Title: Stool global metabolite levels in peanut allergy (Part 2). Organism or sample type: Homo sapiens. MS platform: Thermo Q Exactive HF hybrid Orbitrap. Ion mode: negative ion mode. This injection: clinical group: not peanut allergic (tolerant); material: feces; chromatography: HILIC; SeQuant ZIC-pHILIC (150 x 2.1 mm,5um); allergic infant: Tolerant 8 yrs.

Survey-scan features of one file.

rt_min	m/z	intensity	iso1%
9.77	149.060	4.4e4	-
9.79	159.029	2.7e5	-
9.79	182.031	2.5e5	-
9.79	243.098	8.9e4	-
9.79	91.038	8.6e4	-
9.79	233.103	7.0e4	-
9.79	355.088	6.0e4	-
9.79	88.039	5.9e4	-
9.79	269.078	5.7e4	-
9.79	116.094	5.3e4	-
9.79	166.013	5.1e4	-
9.79	98.966	4.5e4	-
9.79	334.941	4.5e4	-
9.82	299.088	1.8e5	-
9.82	121.029	1.1e5	-
9.84	118.050	1.0e5	-
9.84	95.979	6.6e4	-
9.87	207.051	1.8e5	-
9.87	258.182	1.8e5	16
9.87	221.045	1.8e5	-
9.87	239.056	1.3e5	-
9.87	161.056	1.1e5	-
9.87	271.130	9.1e4	-
9.87	131.034	8.5e4	-
9.87	99.044	6.2e4	-
9.87	398.130	5.4e4	-
9.87	195.051	5.1e4	-
9.87	134.961	4.7e4	-
9.87	183.016	4.7e4	-
9.90	158.045	2.1e5	-
9.90	166.054	1.5e5	-
9.90	101.023	8.4e4	-
9.90	129.055	5.5e4	-
9.90	90.027	4.6e4	-
9.92	191.056	1.9e5	11
9.92	245.043	1.2e5	-
9.92	115.076	8.5e4	-
9.92	157.050	5.5e4	-
9.92	333.069	5.0e4	-
9.94	209.045	3.1e5	-
9.94	258.098	1.1e5	-
9.94	294.992	6.9e4	-
9.94	193.071	5.6e4	-
9.94	157.086	5.6e4	-
9.94	115.039	4.4e4	-
9.97	99.044	1.7e5	-
9.97	246.098	9.8e4	-
9.97	206.103	8.8e4	-
9.97	277.087	6.0e4	-
9.97	185.045	5.3e4	-
9.99	292.104	7.9e4	-
9.99	252.055	6.8e4	-
9.99	315.182	5.6e4	-
10.02	224.056	2.9e5	-
10.02	231.098	1.9e5	11
10.02	160.061	1.7e5	-
10.02	131.090	1.2e5	-
10.02	111.019	9.2e4	-
10.02	188.056	8.1e4	-
10.02	135.045	7.0e4	-
10.02	113.024	6.7e4	-
10.02	166.034	6.5e4	-
10.02	253.083	5.6e4	-
10.02	266.078	4.7e4	-
10.05	188.093	1.9e5	-
10.05	145.061	1.2e5	-
10.05	202.083	9.7e4	-
10.05	117.074	9.4e4	-
10.05	289.141	8.9e4	-
10.05	194.043	6.3e4	-
10.05	351.093	4.9e4	-
10.05	129.055	4.9e4	-
10.05	227.038	4.5e4	-
10.05	228.087	4.5e4	-
10.05	134.961	4.4e4	-
10.07	128.071	1.4e5	-
10.07	421.097	5.6e4	-
10.07	302.088	5.3e4	-
10.07	95.979	5.3e4	-
10.07	217.119	4.7e4	-
10.09	190.072	2.9e5	-
10.09	273.109	1.5e5	-
10.09	91.039	1.0e5	-
10.09	272.078	8.8e4	-
10.09	346.162	4.4e4	-
10.11	126.031	2.1e5	-
10.11	342.120	9.5e4	-
10.11	243.051	5.6e4	-
10.11	209.082	5.0e4	-
10.14	126.032	1.8e5	-
10.14	117.055	8.8e4	-
10.14	279.072	6.7e4	-
10.14	113.024	6.3e4	-
10.14	290.124	5.7e4	-
10.14	96.986	5.5e4	-
10.14	137.990	5.3e4	-
10.14	256.059	5.0e4	-
10.17	258.062	1.3e5	-
10.17	131.090	8.2e4	-
10.17	215.033	7.5e4	-
10.17	189.040	7.1e4	-
10.17	289.070	6.4e4	-
10.19	115.076	9.6e4	-
10.19	232.094	9.3e4	-
10.19	287.054	9.2e4	-
10.19	336.120	6.6e4	-
10.19	217.083	4.3e4	-
10.22	94.029	3.1e5	-
10.22	216.033	1.1e5	24
10.22	121.029	1.0e5	-
10.22	137.989	8.5e4	-
10.22	117.055	7.9e4	-
10.22	173.996	6.0e4	-
10.22	275.077	5.6e4	-
10.22	319.115	5.3e4	-
10.24	195.810	2.8e5	-
10.24	199.805	1.3e5	-
10.24	134.894	1.2e5	-
10.24	166.061	9.4e4	-
10.24	359.075	7.6e4	-
10.24	289.104	5.5e4	-
10.24	317.137	5.3e4	-
10.26	226.036	1.7e5	-
10.26	117.074	8.2e4	-
10.26	91.039	8.1e4	-
10.26	185.022	7.5e4	-
10.26	259.094	6.8e4	-
10.26	135.045	5.5e4	-
10.26	158.082	5.5e4	-
10.26	145.061	5.4e4	-
10.26	128.035	5.1e4	-
10.26	129.055	4.6e4	-
10.28	216.087	2.0e5	9
10.28	242.067	1.5e5	-
10.28	196.061	1.0e5	-
10.28	131.090	8.5e4	-
10.28	327.087	8.3e4	21
10.28	212.056	7.9e4	-
10.28	132.867	6.3e4	-
10.28	244.167	5.4e4	-
10.28	100.531	5.1e4	-
10.30	166.062	1.6e5	-
10.30	122.072	6.5e4	-
10.30	317.064	4.5e4	-
10.35	313.141	2.8e5	14
10.35	274.105	1.6e5	-
10.35	115.076	8.4e4	-
10.35	203.067	4.7e4	-
10.37	241.131	1.8e5	17
10.37	232.083	1.4e5	-
10.37	252.109	6.5e4	-
10.37	246.062	6.5e4	-
10.37	193.051	5.6e4	-
10.37	71.013	5.2e4	-
10.37	149.045	4.4e4	-
10.37	128.071	4.3e4	-
10.39	193.050	7.2e4	-
10.39	257.078	7.0e4	-
10.42	144.975	3.2e5	-
10.42	260.078	1.3e5	-
10.42	146.045	8.3e4	-
10.42	134.961	5.4e4	-
10.42	187.036	5.1e4	-
10.44	125.035	1.4e5	-
10.44	187.108	1.2e5	-
10.44	236.056	8.4e4	-
10.44	123.901	7.9e4	-
10.44	113.024	5.2e4	-
10.46	214.072	1.4e5	9
10.46	205.083	5.2e4	-
10.48	308.099	2.5e5	11
10.48	196.025	2.4e5	-
10.48	175.072	7.9e4	-
10.48	95.979	5.4e4	-
10.52	144.975	3.0e5	-
10.52	94.029	4.5e4	-
10.54	93.034	2.3e5	-
10.54	148.043	1.3e5	-
10.54	117.055	7.8e4	-
10.54	223.082	5.7e4	-
10.54	171.139	5.2e4	-
10.54	153.019	4.3e4	-
10.57	115.003	3.0e5	-
10.57	201.076	1.8e5	7
10.57	209.066	1.3e5	-
10.57	272.063	1.2e5	-
10.57	217.072	5.4e4	-
10.57	225.007	4.4e4	-
10.59	303.066	5.7e4	29
10.61	239.115	6.1e4	-
10.61	79.028	5.5e4	-
10.63	91.039	8.2e4	-
10.63	191.067	6.2e4	-
10.63	117.074	5.5e4	-
10.63	233.103	4.8e4	-
10.65	203.103	2.7e5	7
10.65	281.088	1.6e5	-
10.65	115.076	8.9e4	-
10.65	257.114	5.5e4	-
10.70	174.040	6.4e4	-
10.74	321.083	1.4e5	16
10.74	201.040	1.2e5	-
10.74	252.063	1.0e5	-
10.74	220.028	4.8e4	-
10.74	238.072	4.7e4	-
10.76	237.061	3.0e5	10
10.76	160.061	1.0e5	-
10.76	227.056	4.8e4	-
10.79	148.043	1.3e5	-
10.79	117.055	8.2e4	-
10.79	134.960	6.2e4	-
10.79	289.104	4.9e4	-
10.79	226.072	4.3e4	-
10.82	155.009	1.1e5	-
10.82	131.090	8.4e4	-
10.82	135.045	6.0e4	-
10.82	230.013	5.5e4	-
10.82	284.125	4.5e4	-
10.84	220.082	2.3e5	-
10.84	248.114	1.6e5	-
10.84	144.066	1.4e5	-
10.84	201.007	1.3e5	-
10.84	272.078	8.4e4	-
10.84	240.051	7.3e4	-
10.84	222.098	6.5e4	-
10.84	90.027	6.1e4	-
10.84	141.016	5.8e4	-
10.84	190.035	5.6e4	-
10.84	328.125	5.2e4	-
10.84	238.083	4.5e4	-
10.84	89.039	4.5e4	-
10.87	284.106	1.3e5	-
10.87	280.083	9.3e4	-
10.87	281.027	6.9e4	-
10.87	128.034	5.8e4	-
10.87	128.071	5.8e4	-
10.87	89.008	4.7e4	-
10.89	123.061	2.7e5	-
10.89	118.074	2.7e5	-
10.89	250.093	2.1e5	-
10.89	330.106	2.1e5	-
10.89	285.113	1.3e5	17
10.89	275.125	1.1e5	-
10.89	202.033	1.0e5	-
10.89	129.055	7.5e4	-
10.89	185.045	7.3e4	-
10.89	275.089	7.1e4	-
10.89	178.072	6.0e4	-
10.89	103.998	5.5e4	-
10.89	140.032	5.4e4	-
10.89	259.091	5.3e4	-
10.89	117.074	5.3e4	-
10.89	218.078	5.0e4	-
10.89	117.018	4.4e4	-
10.91	74.024	1.6e5	-
10.91	201.040	1.6e5	-
10.91	305.088	1.6e5	-
10.91	232.102	1.6e5	-
10.91	166.054	1.3e5	-
10.91	158.043	1.3e5	-
10.91	262.093	1.3e5	-
10.91	174.008	1.1e5	-
10.91	146.056	9.6e4	-
10.91	231.051	9.2e4	-
10.91	110.024	9.0e4	-
10.91	245.066	7.8e4	-
10.91	115.076	7.7e4	-
10.91	72.008	6.6e4	-
10.91	260.125	6.5e4	-
10.91	128.526	6.3e4	-
10.91	89.038	5.0e4	-
10.91	153.019	4.8e4	-
10.91	174.986	4.4e4	-
10.94	295.061	3.1e5	11
10.94	118.073	2.9e5	-
10.94	196.061	2.1e5	10
10.94	102.055	1.2e5	-
10.94	244.166	9.2e4	-
10.94	309.109	9.0e4	-
10.94	91.039	8.4e4	-
10.94	154.096	6.4e4	-
10.94	119.047	4.8e4	-
10.94	306.100	4.7e4	-
10.94	142.052	4.6e4	-
10.94	253.072	4.4e4	-
10.96	99.044	1.0e5	-
10.96	154.027	7.1e4	-
10.96	128.035	6.4e4	-
10.96	231.018	5.5e4	-
10.96	302.136	5.5e4	-
10.99	118.027	2.7e5	-
10.99	99.044	1.4e5	-
10.99	243.051	8.8e4	-
10.99	176.044	7.4e4	-
10.99	231.087	6.7e4	-
10.99	358.126	6.7e4	-
10.99	141.016	5.9e4	-
10.99	309.132	4.6e4	-
11.01	148.043	1.3e5	-
11.01	212.056	1.3e5	-
11.01	130.050	5.1e4	-
11.01	74.990	5.0e4	-
11.01	247.130	4.7e4	-
11.01	217.058	4.5e4	-
11.01	190.071	4.3e4	-
11.04	103.050	1.2e5	-
11.04	277.056	8.0e4	-
11.04	91.039	6.5e4	-
11.06	303.120	2.9e5	13
11.06	334.125	2.7e5	13
11.06	319.115	1.6e5	-
11.06	96.969	9.9e4	-
11.06	159.029	8.7e4	-
11.06	170.045	7.0e4	-
11.06	129.055	6.4e4	-
11.06	291.120	5.2e4	-
11.06	199.061	4.6e4	-
11.08	146.056	2.3e5	-
11.08	102.055	1.0e5	-
11.08	89.008	5.2e4	-
11.08	187.024	4.6e4	-
11.08	318.096	4.4e4	-
11.11	202.083	1.1e5	-
11.11	368.131	7.4e4	-
11.11	117.055	7.3e4	-
11.11	95.979	7.0e4	-
11.11	131.045	4.8e4	-
11.11	284.027	4.5e4	-
11.13	248.077	1.4e5	-
11.13	262.039	1.3e5	-
11.13	217.046	1.0e5	-
11.13	141.016	9.8e4	-
11.13	269.114	8.5e4	-
11.13	337.078	7.2e4	-
11.15	131.071	1.4e5	-
11.15	229.083	1.2e5	-
11.15	233.066	9.7e4	-
11.15	103.050	8.2e4	-
11.15	194.045	7.8e4	-
11.15	165.056	7.2e4	-
11.15	169.050	7.2e4	-
11.15	135.044	7.0e4	-
11.15	292.104	6.6e4	-
11.15	182.046	6.3e4	-
11.15	90.043	6.1e4	-
11.15	131.046	5.4e4	-
11.15	103.998	5.1e4	-
11.15	134.960	4.8e4	-
11.17	203.056	2.1e5	-
11.17	228.051	2.1e5	-
11.17	171.029	1.7e5	-
11.17	245.078	1.6e5	-
11.17	271.093	1.4e5	-
11.17	87.008	1.4e5	-
11.17	217.071	1.4e5	-
11.17	156.066	1.2e5	-
11.17	243.055	1.2e5	-
11.17	244.082	1.1e5	-
11.17	207.033	1.1e5	-
11.17	207.050	9.0e4	-
11.17	269.088	6.7e4	-
11.17	184.061	6.1e4	-
11.17	129.055	6.0e4	-
11.17	96.976	5.4e4	-
11.17	224.005	5.3e4	-
11.17	128.034	4.8e4	-
11.17	72.992	4.5e4	-
11.17	122.032	4.5e4	-
11.17	89.038	4.4e4	-
11.19	264.109	1.2e5	-
11.19	217.030	9.2e4	-
11.19	89.036	8.6e4	-
11.19	257.078	8.2e4	-
11.19	211.025	6.3e4	-
11.19	89.038	6.2e4	-
11.19	123.901	5.4e4	-
11.19	87.844	5.4e4	-
11.19	147.048	5.3e4	-
11.19	285.073	5.0e4	-
11.19	158.082	4.9e4	-
11.19	176.044	4.5e4	-
11.19	177.022	4.5e4	-
11.22	221.078	1.0e5	-
11.22	176.056	9.6e4	-
11.22	131.090	6.9e4	-
11.22	91.039	6.8e4	-
11.22	90.027	5.8e4	-
11.22	237.124	5.3e4	-
11.22	75.008	5.0e4	-
11.24	215.032	2.6e5	-
11.24	367.082	1.7e5	-
11.24	314.088	1.4e5	-
11.24	149.045	1.1e5	-
11.24	85.028	1.0e5	-
11.24	357.104	9.9e4	-
11.24	333.098	9.4e4	-
11.24	227.115	8.0e4	-
11.24	247.046	5.8e4	-
11.24	199.061	5.5e4	-
11.24	98.024	5.3e4	-
